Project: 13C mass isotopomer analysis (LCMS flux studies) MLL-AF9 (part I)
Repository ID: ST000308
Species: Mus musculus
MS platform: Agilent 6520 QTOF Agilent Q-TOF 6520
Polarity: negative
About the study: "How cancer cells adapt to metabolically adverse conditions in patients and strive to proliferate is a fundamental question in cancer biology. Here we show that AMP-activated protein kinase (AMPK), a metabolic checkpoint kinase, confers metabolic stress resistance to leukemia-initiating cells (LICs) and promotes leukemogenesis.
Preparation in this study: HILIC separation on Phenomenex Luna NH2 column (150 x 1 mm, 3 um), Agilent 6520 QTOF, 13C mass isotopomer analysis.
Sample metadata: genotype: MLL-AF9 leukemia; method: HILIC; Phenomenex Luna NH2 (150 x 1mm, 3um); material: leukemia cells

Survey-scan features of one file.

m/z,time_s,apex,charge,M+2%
388.133,1821,1.3e3,-,-
339.198,1821,1.3e3,-,-
303.229,1823,1.5e3,-,-
851.604,1823,1.5e3,-,-
347.088,1823,1.2e3,-,-
605.451,1824,1.3e3,-,-
687.581,1824,1.3e3,-,-
846.631,1825,3.0e3,-,-
345.086,1825,2.7e3,-,-
660.554,1825,2.3e3,-,-
585.528,1825,1.3e3,-,-
891.251,1826,5.8e3,-,-
465.145,1826,5.4e3,-,-
441.256,1826,2.7e3,-,-
677.502,1826,2.0e3,-,-
331.100,1826,1.7e3,-,-
726.528,1826,1.5e3,-,-
857.272,1826,1.4e3,-,-
890.253,1827,5.7e3,-,-
669.450,1827,1.4e3,-,-
906.303,1827,1.3e3,-,-
814.562,1828,4.3e3,-,-
657.566,1828,2.2e3,-,-
289.062,1828,1.8e3,-,-
423.092,1828,1.3e3,-,-
771.550,1829,1.8e3,-,-
681.493,1829,1.6e3,-,-
904.304,1830,2.1e3,-,-
677.511,1831,2.2e3,-,-
905.302,1831,2.1e3,-,-
439.282,1831,1.4e3,-,-
779.564,1831,1.2e3,-,-
805.986,1832,6.1e3,1,-
802.562,1832,4.3e3,1,-
769.535,1832,3.9e3,-,-
893.251,1832,1.8e3,-,-
718.538,1832,1.3e3,-,-
903.304,1833,2.7e3,-,-
852.517,1834,1.5e3,1,-
467.134,1834,1.3e3,-,-
892.252,1835,3.2e3,-,-
289.057,1835,2.1e3,-,-
303.232,1835,1.5e3,-,-
871.681,1838,1.3e3,-,-
681.505,1841,1.8e3,-,-
312.908,1843,1.5e3,-,-
121.030,1843,1.5e3,-,-
400.051,1844,1.3e3,-,-
852.520,1846,1.7e3,-,-
407.153,1846,1.3e3,-,-
798.553,1847,3.4e3,-,-
345.090,1847,2.3e3,-,-
171.139,1847,1.6e3,-,-
249.973,1847,1.3e3,-,-
393.277,1848,1.7e3,-,-
864.634,1849,1.9e3,-,-
248.043,1849,1.3e3,-,-
207.068,1850,3.8e3,1,-
683.577,1850,1.6e3,-,-
875.605,1850,1.4e3,-,-
850.620,1851,2.0e3,-,-
586.526,1853,2.3e3,-,-
289.058,1853,2.0e3,-,-
877.590,1854,1.6e3,-,-
681.499,1854,1.4e3,-,-
312.906,1854,1.4e3,-,-
593.131,1854,1.4e3,-,-
561.319,1855,1.8e3,-,-
907.588,1855,1.2e3,1,-
359.116,1859,1.5e3,-,-
863.648,1860,1.5e3,-,-
293.176,1861,1.3e3,-,-
687.595,1865,1.8e3,1,-
130.991,1865,1.2e3,-,-
863.630,1866,1.5e3,-,-
330.077,1866,1.4e3,-,-
393.281,1868,1.5e3,-,-
232.925,1868,1.3e3,-,-
805.988,1870,5.6e3,-,-
479.173,1870,1.3e3,-,-
631.493,1871,2.0e3,-,-
445.225,1871,1.5e3,1,-
745.556,1872,5.9e3,-,-
527.315,1872,2.5e3,1,-
753.533,1872,1.4e3,-,-
907.594,1872,1.3e3,-,-
143.107,1873,2.1e3,-,-
677.522,1873,1.7e3,-,-
680.567,1873,1.6e3,-,-
407.152,1873,1.3e3,-,-
235.178,1874,2.1e3,-,-
526.320,1874,2.1e3,-,-
441.274,1874,2.1e3,-,-
539.323,1876,1.5e3,-,-
543.473,1876,1.3e3,-,-
525.318,1877,4.5e3,-,-
157.122,1877,3.0e3,-,-
678.496,1877,1.3e3,-,-
764.563,1878,1.5e3,-,-
444.237,1878,1.3e3,-,-
776.557,1879,1.3e3,-,-
439.281,1880,2.2e3,1,-
463.328,1881,1.4e3,-,-
876.619,1881,1.3e3,-,-
752.537,1882,2.7e3,-,-
325.183,1882,1.4e3,-,-
687.602,1884,2.3e3,-,-
119.033,1884,2.2e3,-,-
746.556,1884,2.0e3,-,-
463.323,1884,1.6e3,1,-
654.557,1885,1.8e3,-,-
756.473,1885,1.5e3,-,-
518.278,1886,3.6e3,-,-
207.068,1886,3.6e3,-,-
657.567,1886,2.7e3,-,-
235.182,1886,2.2e3,-,-
441.274,1887,2.3e3,-,-
208.935,1887,1.7e3,-,-
868.605,1887,1.7e3,-,-
631.496,1887,1.6e3,-,-
504.097,1887,1.3e3,-,-
279.231,1888,1.4e3,-,-
312.906,1890,1.4e3,-,-
525.142,1891,1.2e3,-,-
345.086,1892,2.7e3,-,-
687.591,1892,1.9e3,-,-
814.576,1892,1.3e3,-,-
519.272,1893,2.0e3,-,-
669.451,1893,1.2e3,-,-
466.155,1894,2.0e3,-,-
586.511,1895,2.3e3,-,-
466.144,1897,2.0e3,-,-
542.469,1899,2.6e3,-,-
681.541,1899,1.8e3,-,-
407.157,1899,1.4e3,-,-
775.558,1901,3.3e3,1,-
657.571,1901,3.1e3,-,-
330.918,1901,2.2e3,-,-
657.563,1903,3.1e3,-,-
631.507,1903,2.2e3,-,-
703.520,1903,2.2e3,-,-
736.532,1905,1.7e3,-,-
359.115,1905,1.5e3,-,-
775.151,1905,1.4e3,-,-
249.974,1905,1.3e3,-,-
805.984,1906,5.5e3,-,-
850.644,1906,1.9e3,1,-
407.155,1906,1.3e3,-,-
330.079,1906,1.2e3,-,-
235.180,1908,2.0e3,-,-
115.076,1908,2.0e3,-,-
261.054,1908,1.6e3,-,-
525.142,1909,1.3e3,-,-
601.442,1909,1.3e3,-,-
682.586,1910,3.9e3,-,-
1027.361,1911,2.2e3,1,-
702.527,1912,2.7e3,-,-
729.533,1915,1.4e3,-,-
774.555,1916,5.6e3,-,-
289.059,1916,2.2e3,-,-
586.508,1916,2.0e3,-,-
771.564,1917,1.7e3,-,-
679.530,1917,1.3e3,-,-
728.531,1918,2.5e3,-,-
271.099,1920,1.9e3,-,-
600.452,1920,1.5e3,-,-
129.091,1921,1.2e3,-,-
726.536,1922,4.7e3,-,-
705.991,1922,1.4e3,-,-
771.573,1923,1.9e3,-,-
504.098,1923,1.5e3,-,-
601.450,1923,1.3e3,-,-
681.560,1925,2.0e3,-,-
466.170,1925,1.6e3,-,-
331.101,1925,1.5e3,-,-
466.124,1926,1.8e3,-,-
828.590,1926,1.6e3,-,-
257.925,1928,1.6e3,-,-
329.092,1928,1.5e3,-,-
249.975,1928,1.5e3,-,-
793.557,1928,1.5e3,-,-
798.555,1928,1.4e3,1,-
599.444,1929,2.8e3,-,-
586.519,1929,2.0e3,1,-
443.238,1930,2.6e3,-,-
345.090,1931,2.7e3,-,-
345.084,1932,2.3e3,-,-
359.120,1932,1.4e3,-,-
388.130,1932,1.3e3,-,-
808.595,1932,1.3e3,-,-
824.579,1933,2.3e3,-,-
727.540,1933,2.2e3,-,-
466.148,1933,1.7e3,-,-
516.153,1934,1.5e3,-,-
737.533,1936,1.8e3,-,-
679.536,1937,1.3e3,-,-
681.557,1939,2.5e3,-,-
705.537,1939,1.4e3,-,-
330.079,1941,1.8e3,-,-
746.554,1941,1.5e3,-,-
